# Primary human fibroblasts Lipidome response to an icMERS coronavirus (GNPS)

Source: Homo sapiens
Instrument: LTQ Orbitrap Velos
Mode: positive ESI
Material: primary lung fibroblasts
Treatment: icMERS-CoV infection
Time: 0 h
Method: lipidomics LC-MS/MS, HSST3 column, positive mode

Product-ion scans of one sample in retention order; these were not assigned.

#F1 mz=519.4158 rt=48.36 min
501.5271;10000
502.5190;1754
461.3997;1704
503.3085;1175
483.6595;1054
387.4597;810
459.4101;779
431.4781;753
463.4224;653
443.5114;547
475.5379;545
487.5096;493
281.2268;491
371.0935;424
313.3708;412
457.5458;410
388.9586;376
456.6921;375
361.3408;369
319.0656;367
375.3933;341
392.3552;335
405.0752;329
403.4253;324
265.3040;324
363.3368;306
235.1160;298
279.2293;297
379.1500;296
473.5276;291
309.3002;285
123.1045;273
347.0964;268
415.0387;263
438.1699;262
385.2881;249

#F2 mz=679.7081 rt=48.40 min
340.3653;10000
623.4357;3264
184.0301;1498
662.6117;1046
661.5248;834
567.3702;524
185.0977;281
341.2041;233

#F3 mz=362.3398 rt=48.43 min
345.1932;10000
344.3414;8271
307.2482;2708
327.3106;1314
99.0647;1218
302.1662;1114
316.3135;927
347.4120;909
285.1463;883
183.1590;653
215.1955;644
288.1816;637
235.2386;597
282.8972;576
320.3022;562
318.2863;556
206.2463;556
177.1848;539
253.2746;507
303.2804;499
250.1875;490
155.1169;481
271.2651;434
222.2148;404
317.2578;400
325.8846;385
306.0962;373
227.2829;366
164.1900;356
105.0807;352
219.2722;352
190.2439;328
299.2292;318
111.1357;306
267.2412;305
115.1015;295

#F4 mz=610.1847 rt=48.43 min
355.0690;10000
285.0090;2676
221.0836;2365
299.0610;2074
239.0942;1689
149.0445;1525
281.0505;1141
400.9836;1053
415.0356;1024
418.9944;764
167.0550;532
344.9758;486
266.9983;274
225.0421;240
489.0544;237

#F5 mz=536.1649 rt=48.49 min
299.0611;10000
281.0505;5322
149.0445;5112
415.0355;3789
344.9755;2424
167.0550;1685
359.0278;1514
221.0836;1042
223.0629;997
341.0171;781
239.0943;602
326.9647;496
225.0423;427
355.0686;266

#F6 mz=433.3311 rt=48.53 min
98.9840;10000
210.9494;1884
208.9523;1414
149.0227;725
109.1010;485
123.1164;380
95.0853;262
212.9456;231
97.1012;206

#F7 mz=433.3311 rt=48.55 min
275.1524;10000
289.1386;9800
415.4211;8081
320.9838;7690
141.1173;5986
323.0565;5205
127.0968;4629
85.0544;2676
293.2022;2238
307.2485;2224
416.4104;2026
149.1075;1095
345.2246;1082
322.0738;1047
211.0580;847
318.9629;820
209.1016;807
373.2667;730
375.4047;618
424.8004;559
223.2542;393
335.4164;335
181.1987;328
361.3420;289
398.3458;286
213.1009;277
323.9355;266
388.2823;262
235.2487;225
349.3430;224
329.3615;217
303.3374;205
343.2404;201

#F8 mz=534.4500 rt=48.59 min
516.4894;10000
517.3937;4576
476.3781;2193
499.3022;1313
525.8113;1224
498.5955;1138
346.9849;1135
348.4163;1087
446.5129;937
475.4542;886
474.4756;882
364.3748;758
310.3177;716
497.6797;704
502.4916;677
500.5349;630
472.4799;559
358.0027;524
447.3847;518
492.4982;514
507.2781;437
478.4358;431
180.2110;426
459.4392;407
266.2644;405
504.4521;404
293.2598;404
461.7158;395
285.2922;394
404.3969;387
520.0247;384
490.5581;374
250.3155;372
307.3033;372
123.0494;366
430.8024;365

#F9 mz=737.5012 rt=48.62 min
184.0728;10000
596.4739;2622
185.0765;1366
171.1375;609
309.2744;361
312.2981;355
255.2324;333
109.1006;293
281.2480;270
595.4750;256
95.0859;248
456.9619;235
704.3364;216
119.0863;205
133.0995;202
91.0544;201

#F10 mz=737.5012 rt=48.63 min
596.6154;10000
719.5736;1226
184.0601;1183
595.6519;1171
678.7172;865
720.6282;523
677.5835;339
679.7133;286
639.6783;236
185.0381;214
623.5605;200

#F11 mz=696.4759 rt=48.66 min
363.1705;10000
364.1740;8257
221.1527;6499
528.2569;4541
584.3188;4272
419.2328;4111
420.2363;3923
222.1557;3691
262.2527;2793
640.3815;2145
311.2926;2075
556.3268;1545
307.1071;1405
193.1578;1383
184.0714;1160
648.4255;1095
592.3621;1078
527.2490;1044
660.6379;1006
308.1098;981
536.2967;859
500.2635;817
133.0856;775
137.0946;734
309.2779;708
480.2338;706
593.3657;693
227.1997;669
612.3934;624
481.2503;576
636.5094;574
256.2328;570
283.2641;566
255.2307;526
106.8867;521
637.4871;519

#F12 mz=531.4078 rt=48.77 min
345.2274;10000
513.4818;6543
273.1980;4500
291.1690;3186
111.0835;699
512.5802;477
345.8877;471
475.2992;399
167.1231;397
185.1694;395

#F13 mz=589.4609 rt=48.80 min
571.5627;10000
531.5271;6218
529.4524;2635
339.3748;1794
570.7280;1373
572.5562;1220
545.3169;1180
533.4104;1178
543.6642;1142
553.5783;1077
513.6917;1013
501.5103;874
557.7059;790
265.2810;789
419.4126;741
457.3067;710
313.3719;672
459.4498;668
319.3527;650
431.6574;626
327.3771;585
560.7831;582
353.3705;548
515.4720;544
554.3226;488
341.2258;476
489.7215;470
441.3136;454
149.1445;446
251.3055;430
137.1691;429
321.2801;427
263.3040;406
547.7106;400
443.4288;396
532.6043;392

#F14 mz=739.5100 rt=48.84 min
680.5641;10000
598.6226;6211
679.6084;3394
721.8030;2771
184.1039;2161
609.2922;1008
681.7439;778
556.6084;718
641.7266;654
597.6897;547
185.1042;423
603.7343;401
623.7385;375
728.0697;342
533.5237;318
551.6232;274
507.5519;250
539.6641;241
703.7303;236
596.6270;231
720.8993;224
426.2821;221
417.5083;215
309.3150;213
695.6389;202
663.8918;200

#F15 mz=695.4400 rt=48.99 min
363.1705;10000
419.2330;9019
221.1527;7446
184.0726;6650
639.3788;2837
475.2954;2539
185.0763;2144
583.3152;1808
695.4425;1801
186.0771;1268
555.3197;999
146.9812;985
227.1997;977
193.1578;948
309.2780;930
256.2345;927
281.2457;848
255.2308;833
228.2032;825
307.1094;701
611.3832;693
527.2521;638
137.0957;591
257.2380;435
360.2578;401
229.2062;343
571.4572;334
499.2583;313
570.4562;312
591.3581;291
179.1425;257
109.1010;251
647.4164;251
537.3100;224
549.4758;222
359.2580;219

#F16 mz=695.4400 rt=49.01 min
647.5285;10000
639.4481;5654
475.3248;2856
419.2390;2559
677.4950;1384
363.1784;928
621.4794;751
583.4698;497
565.4252;395
571.5685;344
184.1322;332
593.4519;287
611.5127;270
570.6541;253
661.5879;238
337.2404;235
336.2542;233
648.5535;217

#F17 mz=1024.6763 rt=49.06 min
1006.9492;10000
520.6756;3711
1006.3293;2456
966.6155;2286
1007.8400;2225
897.7565;1171
990.0559;1165
862.7385;1125
939.7977;981
684.4974;974
700.7960;972
844.6282;890
882.7773;823
712.6790;814
839.7294;772
682.7374;732
921.6957;731
795.6556;727
770.5618;704
538.6853;695
837.4860;687
490.8005;670
430.9578;651
980.2427;626
753.0499;616
343.1237;610
769.5850;609
282.2565;596
857.8212;589
555.2394;587
981.9049;584
912.2609;580
815.6892;557
867.3726;523
370.3188;510
910.9047;505

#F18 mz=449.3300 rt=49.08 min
431.4274;10000
291.2156;6650
290.2216;6582
141.1398;5806
142.1638;4822
309.2687;2184
289.2338;1835
308.2615;1783
432.3579;1521
433.1399;1401
123.1252;1136
389.3517;1035
307.3191;916
375.3873;913
143.1816;837
100.1256;779
99.1008;759
403.4951;647
151.1093;621
361.3349;617
149.0940;529
417.4682;505
351.4028;482
263.2901;430
319.2835;397
349.3767;396
331.3958;384
133.1791;383
179.1682;367
125.1296;360
379.7080;360
292.0172;342
225.1421;316
355.6555;312
441.0832;308
150.0357;281

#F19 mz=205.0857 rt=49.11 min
187.1978;10000
149.1974;9116
145.0787;4458
159.2034;2754
95.1250;2136
147.0417;2020
151.1573;1677
176.1771;1554
135.9417;1417
130.9921;1396
133.0818;1206
123.0577;884
188.0620;876
169.0109;850
134.1456;726
137.1302;721
164.1392;597
107.0215;536

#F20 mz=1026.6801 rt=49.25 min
1008.7576;10000
876.6989;4854
227.2205;3494
521.6638;2323
1009.8168;2244
522.6395;2037
941.8313;1814
884.7728;1528
520.5902;1519
924.6552;1478
864.4541;1359
935.1824;1346
960.5159;1277
310.0436;1263
916.3160;1206
966.9658;1188
952.7438;1129
881.7433;1027
769.5416;998
968.7408;900
752.7511;884
634.4596;883
965.0319;868
741.7296;845
950.8419;831
994.7274;814
834.5394;810
973.8551;792
792.6857;787
470.4092;747
561.4652;740
700.7168;736
392.3232;732
912.7399;711
898.7297;690
974.8936;679

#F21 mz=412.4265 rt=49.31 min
394.4618;10000
301.2228;3281
395.3511;2776
367.4500;1271
300.3640;1089
352.4081;649
377.3610;556
384.4604;492
370.4380;475
302.2117;465
325.2730;383
355.2303;299
354.3532;279
396.2569;278
382.8253;257
369.3873;248
312.9076;223
368.3455;214
353.2628;212
334.3715;201

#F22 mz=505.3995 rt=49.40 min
487.4884;10000
497.1303;1982
445.5024;1000
447.1767;946
469.5378;853
488.4812;850
283.2041;785
377.4220;677
473.5676;659
281.1589;645
417.3900;589
431.4955;536
463.7279;533
461.5082;517
282.1308;514
357.2964;438
429.4053;438
255.2177;426
193.2307;425
432.7470;402
393.4777;399
387.4458;379
447.7978;376
388.2396;374
279.3195;370
462.4735;343
496.0981;338
179.1139;319
418.4356;304
227.2540;303
411.4298;299
489.3466;291
476.5065;280
361.3674;254
390.8402;245
253.1817;233

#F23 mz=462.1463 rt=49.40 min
360.0282;10000
342.0174;4263
359.0272;3755
430.0880;2698
149.0436;1349
341.0117;1259
109.1005;1061
150.0441;905
167.0555;772
361.8632;651
386.3692;637
138.1141;624
106.8918;620
385.4354;576
426.4161;569
408.2636;545
182.1565;534
115.0783;454

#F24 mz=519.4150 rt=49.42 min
501.5865;10000
461.4095;1499
432.5027;1443
502.5627;1072
443.3355;971
500.5710;921
280.9933;796
356.3382;768
387.2933;716
503.2772;690
483.5910;674
445.4259;663
463.4763;640
475.5533;634
358.3938;580
473.5593;546
459.5155;500
375.3808;470
355.4389;468
329.2455;450
415.3880;449
393.4756;443
249.1988;431
484.5723;386
313.3671;357
474.5498;351
255.1520;348
337.4052;345
330.3926;326
420.5051;318
403.3201;314
433.4489;309
253.3082;292
400.4012;277
485.7542;272
457.4439;263

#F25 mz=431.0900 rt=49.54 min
361.0250;10000
343.0144;4670
149.0444;3401
359.0274;1785
360.0277;1415
151.0411;1260
167.0550;1233
201.1265;1124
98.9840;1052
202.1301;1010
326.9832;891
341.0170;712
342.0175;669
169.0514;533
150.0433;505
225.0420;459
344.9938;406
431.0854;382
227.0388;360
311.2930;271
208.9524;204

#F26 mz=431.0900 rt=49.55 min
343.0688;10000
342.1486;2937
341.1330;2103
343.7269;572
361.0703;385

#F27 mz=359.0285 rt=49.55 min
116.0527;10000
121.1010;5054
123.0417;4109
324.9692;3837
95.0858;3616
174.0356;3375
106.8864;3259
101.0528;3125
147.8707;2978
191.9576;2788
215.2350;2739
177.1664;2545

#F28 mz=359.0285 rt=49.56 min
341.3510;10000
342.2079;2499
340.3194;1224
191.1717;1211
327.1603;1083
323.2292;1021
269.2044;782
297.2804;765
343.3110;757
349.1128;712
275.2827;705
192.1431;661
300.3552;649
227.1273;607
285.2020;561
259.3021;559
303.2836;519
255.1472;459
123.1330;453
301.1864;445
245.2351;422
193.2258;418
215.2068;415
313.3114;412
299.2531;411
281.3068;398
233.1981;393
271.1461;386
287.1701;381
241.0983;379
331.2260;371
294.2037;361
177.1985;338
194.1122;311
189.1821;304
305.1311;295

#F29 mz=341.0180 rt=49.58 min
341.0174;10000
324.9863;3586
325.9866;2163
91.0573;248
326.9654;110
310.9684;84

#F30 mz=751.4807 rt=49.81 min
705.5594;10000
647.5001;2084
610.6429;1517
704.7886;583
692.6368;333
733.6857;312
691.5339;242
610.0112;226
